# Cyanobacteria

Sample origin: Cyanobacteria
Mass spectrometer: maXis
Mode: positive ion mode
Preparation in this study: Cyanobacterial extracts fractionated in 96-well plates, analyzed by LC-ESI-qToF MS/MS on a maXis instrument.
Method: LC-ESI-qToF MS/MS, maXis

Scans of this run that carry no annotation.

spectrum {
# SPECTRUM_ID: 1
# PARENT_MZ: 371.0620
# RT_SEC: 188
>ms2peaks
369.225/100
209.117/21
369.171/17
127.078/16
316.194/14
100.111/14
133.098/14
163.080/11
281.136/10
334.213/10
201.071/10
239.130/10
231.093/10
291.194/10
293.207/10
332.086/10
327.219/9
338.196/9
360.650/9
176.061/9
337.069/9
169.105/9
250.082/9
268.228/9
147.122/9
239.105/9
266.991/9
107.048/8
229.046/8
259.179/8
315.161/8
368.237/8
135.125/8
216.141/8
269.115/8
115.056/8
}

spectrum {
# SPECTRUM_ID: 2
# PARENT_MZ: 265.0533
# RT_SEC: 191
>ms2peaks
263.126/100
249.185/23
263.160/18
247.135/11
147.081/10
109.064/10
111.080/10
170.107/10
245.151/10
203.105/8
208.138/8
183.070/8
115.041/7
140.113/7
231.181/7
203.059/7
163.115/7
99.083/7
165.128/7
176.108/7
197.990/7
212.108/7
249.144/7
167.107/6
179.105/6
187.105/6
105.067/6
203.183/6
132.826/6
239.165/6
109.106/6
107.089/6
128.060/6
161.100/6
228.146/6
111.006/6
}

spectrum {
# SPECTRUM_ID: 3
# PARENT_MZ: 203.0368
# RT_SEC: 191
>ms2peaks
165.127/100
183.140/87
175.090/77
95.086/73
142.969/73
171.084/73
140.031/68
105.068/66
167.002/66
169.094/66
94.038/63
141.095/63
175.059/63
186.999/62
135.120/61
177.140/59
185.098/58
191.018/58
115.051/56
176.000/56
177.021/56
123.074/55
159.112/54
183.082/54
198.996/54
123.114/52
136.975/52
147.116/52
188.147/52
}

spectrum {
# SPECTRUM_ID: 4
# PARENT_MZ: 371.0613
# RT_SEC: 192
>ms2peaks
291.192/100
195.104/91
100.113/90
369.190/89
369.360/86
139.081/83
159.127/75
239.090/75
188.022/72
257.104/70
286.082/68
131.086/67
191.018/67
275.162/67
251.097/64
243.113/61
361.130/60
117.059/59
149.093/59
269.201/59
137.042/58
219.180/58
111.042/57
218.126/57
233.130/57
292.221/57
350.272/57
138.053/56
159.082/56
187.026/56
271.221/56
128.058/55
157.065/55
163.144/55
217.160/55
233.166/55
}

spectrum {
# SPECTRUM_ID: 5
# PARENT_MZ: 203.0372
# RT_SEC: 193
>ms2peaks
141.966/100
165.128/95
178.120/62
147.110/52
163.108/52
145.099/50
146.067/50
183.149/50
117.071/49
142.111/48
97.106/47
142.080/44
144.108/44
172.096/43
144.068/42
159.120/42
201.071/42
118.945/41
171.082/40
119.088/39
123.113/39
161.046/39
127.073/38
95.087/37
96.087/37
148.119/37
162.131/37
152.065/35
174.054/35
162.973/34
}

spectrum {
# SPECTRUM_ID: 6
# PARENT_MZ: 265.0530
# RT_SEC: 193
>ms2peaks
111.080/100
263.133/95
231.133/84
249.190/84
133.065/78
249.145/69
203.104/68
248.186/67
203.123/62
249.119/62
110.975/58
136.093/56
217.099/56
231.105/56
109.063/54
97.063/53
219.165/53
231.176/53
155.109/51
204.097/51
224.804/51
137.133/50
152.962/50
161.127/50
165.122/50
250.189/50
187.111/49
251.090/49
123.078/48
137.100/47
205.118/47
129.073/46
133.000/46
168.079/46
181.116/46
195.188/46
}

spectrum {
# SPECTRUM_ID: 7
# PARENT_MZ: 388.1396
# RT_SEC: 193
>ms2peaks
114.128/100
149.025/30
205.133/27
205.081/21
329.206/18
206.085/17
259.128/17
150.032/16
119.082/15
195.131/15
213.149/15
315.133/15
195.152/15
151.078/14
197.056/14
283.135/14
284.140/14
128.116/14
137.065/14
151.039/14
249.148/14
217.131/14
233.154/14
309.184/14
365.355/14
291.194/13
292.285/13
352.126/13
177.079/13
246.976/13
289.147/13
303.120/13
385.286/13
129.073/13
161.091/13
190.087/13
}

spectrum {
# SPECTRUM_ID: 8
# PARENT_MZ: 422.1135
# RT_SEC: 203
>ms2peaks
134.097/100
135.105/35
419.253/30
420.218/26
124.056/24
180.102/24
229.087/23
263.067/22
172.993/21
387.206/21
348.178/20
153.058/19
191.062/19
215.156/19
251.210/18
357.228/18
420.266/18
118.063/17
335.115/17
382.225/17
142.044/17
150.086/17
247.129/17
390.199/17
93.072/17
239.056/17
253.188/16
325.159/16
350.242/16
419.183/16
173.100/16
203.062/16
221.084/16
263.038/16
149.093/16
151.078/16
}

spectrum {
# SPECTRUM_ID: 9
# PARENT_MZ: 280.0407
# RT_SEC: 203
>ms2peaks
203.105/100
238.118/49
265.179/49
181.119/47
237.117/46
252.142/42
223.105/39
265.117/36
118.009/34
258.077/34
138.064/31
186.031/31
133.099/30
195.105/30
139.112/29
216.149/29
261.185/29
235.174/28
150.069/27
165.130/27
193.197/27
222.008/27
137.133/26
149.091/26
247.172/26
153.085/26
157.095/26
183.077/26
238.988/26
263.189/26
149.130/25
251.124/25
109.063/25
195.909/25
233.115/25
253.105/25
}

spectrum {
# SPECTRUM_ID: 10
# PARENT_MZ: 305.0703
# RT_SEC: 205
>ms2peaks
105.074/100
167.066/98
265.136/91
251.201/90
271.170/81
289.179/77
303.062/76
119.088/72
253.225/72
269.213/63
168.073/60
205.195/60
156.057/59
252.206/59
117.071/58
219.177/58
247.032/58
253.162/58
216.182/57
220.900/57
209.049/56
155.106/55
161.096/55
257.174/55
269.159/55
151.112/53
159.112/53
231.032/53
244.144/53
275.072/52
169.128/51
233.112/51
243.113/51
160.135/50
95.085/49
119.049/49
}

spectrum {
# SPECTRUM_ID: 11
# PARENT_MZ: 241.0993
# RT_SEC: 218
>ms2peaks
223.168/100
127.076/57
195.175/45
177.163/37
109.105/27
113.096/23
205.160/23
187.149/21
151.112/20
224.172/15
121.103/13
163.111/13
167.143/13
147.113/12
129.170/11
163.027/10
196.178/10
93.067/10
191.076/10
95.087/10
145.100/10
123.083/9
133.103/9
128.078/9
137.110/9
173.119/9
161.132/9
165.136/9
181.125/9
221.091/9
154.094/9
207.109/9
113.060/8
177.095/8
109.069/8
135.085/8
}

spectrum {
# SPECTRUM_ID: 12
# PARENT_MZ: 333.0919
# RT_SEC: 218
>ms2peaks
331.189/100
315.198/44
259.170/36
242.171/29
189.177/27
203.173/27
205.130/26
234.156/26
246.142/25
149.094/25
199.109/25
255.140/25
161.132/24
206.166/24
150.026/24
213.048/24
218.180/24
145.969/22
153.091/22
185.143/22
236.121/22
248.107/22
252.097/22
253.139/22
135.116/22
175.054/22
151.044/21
181.106/21
318.215/21
128.062/21
263.178/20
289.236/20
295.090/20
175.152/19
270.191/19
279.198/19
}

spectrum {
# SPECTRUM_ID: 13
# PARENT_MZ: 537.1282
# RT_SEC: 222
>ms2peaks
281.173/100
282.179/28
207.099/22
235.129/9
263.161/6
283.171/6
297.134/6
276.177/5
279.161/4
279.127/4
237.015/4
247.085/3
461.296/3
322.193/3
105.071/3
}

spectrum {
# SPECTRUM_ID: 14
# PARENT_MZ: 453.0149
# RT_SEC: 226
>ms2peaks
239.163/100
211.067/15
279.129/14
451.245/11
450.290/10
158.964/10
215.062/9
227.076/9
375.191/9
117.069/9
223.167/9
151.130/9
197.012/9
240.166/9
89.064/9
413.299/9
229.075/8
320.090/8
344.111/8
167.075/8
213.066/8
239.041/8
165.057/8
321.172/8
326.088/8
317.169/8
158.937/7
284.125/7
211.032/7
294.185/7
156.100/7
359.225/7
425.151/7
288.215/7
291.070/7
396.026/7
}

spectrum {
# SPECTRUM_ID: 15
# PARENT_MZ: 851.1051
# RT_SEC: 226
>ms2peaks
437.192/100
438.193/14
439.198/10
409.110/7
529.133/5
440.240/5
167.108/4
373.201/4
453.171/4
259.158/4
344.972/4
734.379/4
443.138/4
849.313/4
291.145/4
371.189/4
137.062/4
587.216/4
324.143/3
398.235/3
456.245/3
463.132/3
599.354/3
303.054/3
433.143/3
658.319/3
405.223/3
459.341/3
308.157/3
437.913/3
329.868/3
345.138/3
445.122/3
554.254/3
}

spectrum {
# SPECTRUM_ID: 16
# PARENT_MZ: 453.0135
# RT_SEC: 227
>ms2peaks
239.163/100
451.285/34
240.165/29
281.170/28
247.092/27
229.073/21
389.416/21
297.137/19
375.198/18
236.060/18
219.122/17
296.226/17
303.158/17
451.218/17
373.227/17
371.952/16
156.949/16
211.058/16
179.064/15
203.108/15
330.179/15
385.198/15
163.078/15
344.100/15
145.097/15
275.229/15
385.096/15
432.271/15
149.113/15
219.053/14
399.295/14
181.069/14
350.158/14
183.075/14
394.130/14
426.182/14
}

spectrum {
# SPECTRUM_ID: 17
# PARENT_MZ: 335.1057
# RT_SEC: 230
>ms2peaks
333.208/100
317.203/50
229.129/47
332.186/37
259.171/32
269.195/28
297.195/28
164.081/26
133.102/25
223.138/25
107.086/24
219.134/24
242.104/24
151.120/24
222.977/23
255.131/22
207.059/22
221.150/22
134.068/22
169.093/22
196.111/22
333.166/22
117.074/21
131.087/21
147.116/21
279.132/21
119.057/21
183.113/21
190.132/21
258.279/21
292.185/21
298.191/21
143.086/20
161.092/20
163.109/20
200.951/20
}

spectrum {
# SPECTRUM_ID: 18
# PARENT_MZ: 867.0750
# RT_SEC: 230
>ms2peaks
453.166/100
454.171/19
437.192/14
455.164/11
299.018/4
451.277/4
355.189/4
443.092/4
192.077/4
426.676/4
453.093/4
356.180/3
365.167/3
418.978/3
510.235/3
547.248/3
822.357/3
610.307/3
311.289/3
353.964/3
438.203/3
438.301/3
246.115/3
390.214/3
456.176/3
591.076/3
604.045/3
790.463/3
}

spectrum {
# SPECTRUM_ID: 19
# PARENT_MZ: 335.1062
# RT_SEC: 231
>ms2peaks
333.208/100
332.190/40
333.160/40
169.099/25
230.021/24
299.200/24
219.184/23
168.105/22
159.083/21
215.187/21
181.085/21
183.118/20
297.197/20
177.136/19
221.139/19
332.683/19
119.084/18
188.088/18
189.135/18
199.054/18
207.105/18
314.912/18
272.125/18
133.111/17
295.118/17
215.140/17
277.028/17
165.154/17
203.149/17
210.108/16
213.133/16
147.116/16
127.076/16
152.091/16
164.046/16
197.132/16
}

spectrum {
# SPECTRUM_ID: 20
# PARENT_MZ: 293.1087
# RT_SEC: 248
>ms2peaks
207.101/100
235.132/90
160.135/86
291.190/82
273.225/36
237.184/35
221.111/33
142.117/28
187.134/26
187.071/24
140.110/22
194.126/22
233.229/22
235.206/22
122.068/22
291.236/22
147.116/21
253.211/21
105.069/20
258.157/20
99.082/20
210.114/20
225.102/20
95.086/19
163.112/19
181.086/19
135.087/19
217.100/19
278.183/19
205.173/18
273.190/18
277.218/18
151.108/18
277.175/18
273.861/18
285.153/18
}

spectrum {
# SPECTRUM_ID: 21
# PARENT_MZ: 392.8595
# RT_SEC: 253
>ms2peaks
390.996/100
221.993/97
186.014/89
150.037/56
223.988/55
151.042/42
152.986/31
241.015/27
222.999/25
239.018/24
225.981/21
188.012/20
249.147/18
291.166/18
391.211/16
324.015/15
390.246/15
127.043/14
177.025/14
165.060/14
137.034/13
149.021/13
167.037/13
187.016/13
277.142/13
186.079/13
158.011/12
324.184/12
350.659/12
267.295/12
311.202/12
333.003/12
164.077/12
243.056/12
274.999/12
305.134/12
}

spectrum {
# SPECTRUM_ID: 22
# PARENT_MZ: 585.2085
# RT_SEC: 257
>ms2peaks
315.190/100
583.181/16
316.193/13
451.166/10
153.092/10
165.129/10
298.176/10
511.270/10
288.128/9
426.130/9
295.146/9
565.368/9
293.204/9
539.221/9
335.204/8
549.389/8
317.190/8
328.216/8
583.391/8
179.070/8
284.156/8
493.288/8
381.140/7
583.064/7
519.769/7
548.452/7
512.220/7
583.347/7
289.139/7
582.324/7
193.088/7
319.156/7
276.198/7
331.168/7
}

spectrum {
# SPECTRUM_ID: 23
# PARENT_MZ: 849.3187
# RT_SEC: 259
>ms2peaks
309.173/100
579.392/93
327.183/65
291.161/59
580.396/52
328.187/18
581.389/13
582.386/12
310.175/11
579.269/11
158.106/10
312.147/10
645.390/10
407.233/10
463.219/10
547.148/10
303.932/9
389.138/9
544.335/9
583.386/9
125.005/8
419.309/8
560.076/8
730.331/8
292.164/8
364.233/8
293.173/8
315.190/8
399.249/8
581.268/8
809.042/8
293.238/8
330.191/8
337.105/8
455.193/8
276.195/7
}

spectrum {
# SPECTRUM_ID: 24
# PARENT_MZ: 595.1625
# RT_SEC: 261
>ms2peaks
327.251/100
328.252/27
307.134/22
325.148/14
293.221/13
305.142/12
289.177/9
294.295/9
306.120/9
291.161/8
217.159/7
308.137/7
287.055/7
358.988/7
325.205/7
268.122/7
326.155/6
206.092/6
208.020/6
324.155/6
407.209/6
309.137/6
315.195/6
578.369/6
204.089/6
267.204/6
309.169/6
387.178/6
131.986/6
203.981/6
125.061/5
177.006/5
559.340/5
310.247/5
257.100/5
370.292/5
}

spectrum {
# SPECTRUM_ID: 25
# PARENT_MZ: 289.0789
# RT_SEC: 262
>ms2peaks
236.206/100
217.203/93
135.128/71
123.120/70
197.158/69
253.218/67
226.067/65
101.957/64
151.147/61
235.206/61
273.085/61
183.145/59
186.101/58
201.030/58
287.153/57
185.903/55
98.106/53
107.087/53
139.114/53
191.135/53
226.222/53
273.217/53
144.088/52
198.159/52
143.005/51
162.094/51
220.935/49
111.091/48
209.089/48
263.208/48
162.132/47
165.126/47
267.080/47
99.082/46
161.129/46
192.108/46
}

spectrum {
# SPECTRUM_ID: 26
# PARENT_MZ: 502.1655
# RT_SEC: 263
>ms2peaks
187.145/100
435.336/89
500.309/89
465.259/79
175.145/77
311.037/74
259.053/73
191.142/70
424.271/70
497.744/70
235.090/67
349.311/67
397.164/67
499.428/67
193.193/65
221.222/65
285.187/65
197.088/64
366.188/64
393.137/64
191.182/62
244.065/62
271.194/62
403.319/61
440.241/61
451.392/61
459.244/61
479.733/61
488.284/61
107.086/59
205.199/59
327.254/59
377.339/58
459.120/58
500.211/58
382.158/56
}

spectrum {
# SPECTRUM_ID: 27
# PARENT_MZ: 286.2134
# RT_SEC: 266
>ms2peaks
151.145/100
279.089/85
183.140/68
284.289/67
109.101/64
151.111/63
223.117/63
135.119/60
137.129/60
139.110/60
235.207/60
193.160/59
266.920/59
112.125/58
236.212/58
217.188/56
121.067/55
224.239/54
242.079/53
227.094/51
231.167/51
129.094/50
143.086/49
193.068/47
269.306/45
}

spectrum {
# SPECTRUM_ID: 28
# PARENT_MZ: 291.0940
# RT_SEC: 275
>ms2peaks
289.179/100
160.132/76
145.172/62
223.088/56
273.216/52
257.122/51
149.097/50
224.926/48
231.052/46
247.047/44
253.200/43
289.292/43
142.129/42
158.998/42
188.922/41
211.079/39
224.126/38
289.213/37
161.143/35
247.162/34
151.109/33
203.067/33
289.134/32
}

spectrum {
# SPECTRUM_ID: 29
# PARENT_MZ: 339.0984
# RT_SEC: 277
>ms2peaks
235.130/100
337.233/63
291.191/56
236.136/21
309.200/18
123.115/18
121.063/17
250.140/10
303.232/10
261.072/10
120.056/10
311.209/9
239.135/9
292.196/9
301.211/9
211.131/8
307.157/8
197.843/8
277.188/8
264.203/8
193.119/8
251.142/8
203.149/8
322.276/8
287.197/7
304.232/7
226.951/7
179.096/7
194.127/7
199.133/7
205.156/7
207.005/7
223.019/7
262.176/7
337.102/7
103.051/7
}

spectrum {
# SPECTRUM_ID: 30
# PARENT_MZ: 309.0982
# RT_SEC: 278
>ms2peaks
121.063/100
235.129/71
194.128/66
291.191/65
209.117/50
223.129/41
292.204/32
149.092/30
307.161/30
251.200/28
210.119/27
95.090/23
249.146/23
151.072/22
232.085/22
223.174/20
211.067/19
233.162/19
148.119/18
162.107/18
252.152/18
207.136/18
161.138/18
193.085/18
201.157/18
236.174/18
282.103/18
219.178/17
272.161/17
288.179/17
289.139/17
110.032/17
157.064/17
237.148/17
224.132/17
252.102/17
}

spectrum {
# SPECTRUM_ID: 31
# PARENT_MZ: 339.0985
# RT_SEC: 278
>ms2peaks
235.130/100
291.193/50
337.237/29
236.134/23
121.062/14
309.202/11
296.141/9
241.145/8
194.126/8
211.131/8
337.111/7
183.135/7
296.103/7
113.093/7
141.972/7
146.104/7
171.902/7
249.147/7
303.227/7
336.206/6
279.236/6
319.232/6
323.152/6
117.072/6
149.090/6
185.082/6
217.188/6
321.239/6
337.156/6
221.154/6
256.070/6
262.147/6
292.197/6
323.123/5
137.027/5
277.211/5
}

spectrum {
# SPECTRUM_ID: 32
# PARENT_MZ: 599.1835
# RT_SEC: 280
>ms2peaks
313.174/100
309.203/77
310.205/40
314.179/23
331.185/15
291.192/13
235.130/6
311.206/6
347.136/5
251.161/5
335.212/5
311.177/4
307.233/4
312.227/4
329.208/4
378.201/4
195.106/4
327.272/4
79.896/4
121.065/4
194.127/4
257.106/4
585.252/4
137.090/4
161.090/3
426.249/3
167.055/3
209.037/3
311.148/3
511.282/3
578.370/3
293.204/3
383.229/3
425.025/3
131.046/3
215.105/3
}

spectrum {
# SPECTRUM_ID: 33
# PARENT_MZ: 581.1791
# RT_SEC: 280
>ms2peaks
291.192/100
292.195/60
313.176/43
314.177/15
295.223/14
309.204/12
293.198/10
331.182/6
310.203/6
291.799/3
}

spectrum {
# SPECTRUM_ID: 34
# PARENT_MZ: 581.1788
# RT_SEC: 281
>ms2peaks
291.194/100
292.196/66
313.175/43
314.179/16
293.198/12
309.204/8
310.204/6
561.372/3
}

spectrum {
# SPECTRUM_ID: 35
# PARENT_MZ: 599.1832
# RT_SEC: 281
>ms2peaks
313.175/100
309.204/60
310.208/37
314.180/20
291.190/10
235.130/10
311.212/9
331.185/7
121.062/6
223.130/5
293.209/4
224.134/4
335.221/4
194.132/4
332.191/4
122.065/3
}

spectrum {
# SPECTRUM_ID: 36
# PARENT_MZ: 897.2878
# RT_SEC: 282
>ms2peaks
611.383/100
239.095/71
257.107/65
325.169/55
307.158/53
343.179/44
612.382/35
275.116/34
313.176/33
529.287/18
507.299/18
439.234/15
615.360/13
240.100/13
427.250/12
575.362/12
581.368/11
331.184/10
326.169/10
613.391/9
308.162/9
225.086/9
271.126/9
508.302/9
629.397/8
409.223/8
253.115/7
227.100/7
258.112/7
599.383/7
362.197/7
323.152/7
440.235/6
617.397/6
401.156/6
325.229/6
}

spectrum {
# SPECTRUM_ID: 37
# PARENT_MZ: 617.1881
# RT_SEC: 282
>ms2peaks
331.185/100
257.111/20
332.189/14
353.224/12
309.201/11
245.113/10
331.131/9
159.035/8
187.071/8
313.173/8
333.203/8
258.121/7
216.109/7
329.153/7
614.338/6
291.194/5
116.991/5
325.173/5
314.179/5
597.342/5
307.198/5
251.126/5
292.198/4
243.091/4
253.111/4
346.186/4
311.170/4
461.225/4
509.287/4
304.161/4
361.186/4
285.123/4
145.030/4
234.127/4
347.224/4
441.244/4
}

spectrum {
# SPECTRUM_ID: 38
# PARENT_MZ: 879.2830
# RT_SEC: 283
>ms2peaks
325.168/100
307.158/84
593.370/82
343.178/47
594.375/35
326.169/27
313.177/26
507.299/22
308.160/17
508.300/14
575.358/13
597.344/11
598.344/9
576.370/8
595.372/7
344.182/7
331.191/6
257.114/6
575.417/6
599.389/5
345.177/4
241.124/4
309.166/4
491.317/4
327.176/4
423.261/4
578.368/4
275.113/4
240.099/4
311.152/4
596.381/3
210.090/3
237.126/3
}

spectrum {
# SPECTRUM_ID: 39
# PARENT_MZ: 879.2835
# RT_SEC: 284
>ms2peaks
593.371/100
307.157/94
325.169/91
343.179/53
594.374/35
313.175/28
575.359/27
507.301/27
344.182/13
326.171/13
308.161/10
597.347/10
576.364/10
595.379/10
599.387/8
508.305/7
211.067/7
327.178/6
259.147/6
257.108/6
509.301/5
331.177/4
245.111/4
309.204/4
291.179/4
594.547/4
239.096/4
492.314/3
597.418/3
283.127/3
560.401/3
273.105/3
}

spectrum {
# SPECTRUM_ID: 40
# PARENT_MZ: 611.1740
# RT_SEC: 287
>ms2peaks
325.168/100
257.105/91
239.096/81
307.157/80
275.116/60
343.181/49
291.192/44
339.215/25
344.180/19
439.235/16
326.172/15
507.299/15
258.109/14
207.101/14
508.303/12
195.073/11
208.103/11
229.071/11
292.196/11
341.147/10
209.080/10
240.095/10
227.095/10
358.144/9
269.105/9
245.105/8
243.092/8
409.233/8
575.358/8
329.150/8
265.144/7
314.164/7
323.153/7
195.105/7
411.200/7
241.095/7
}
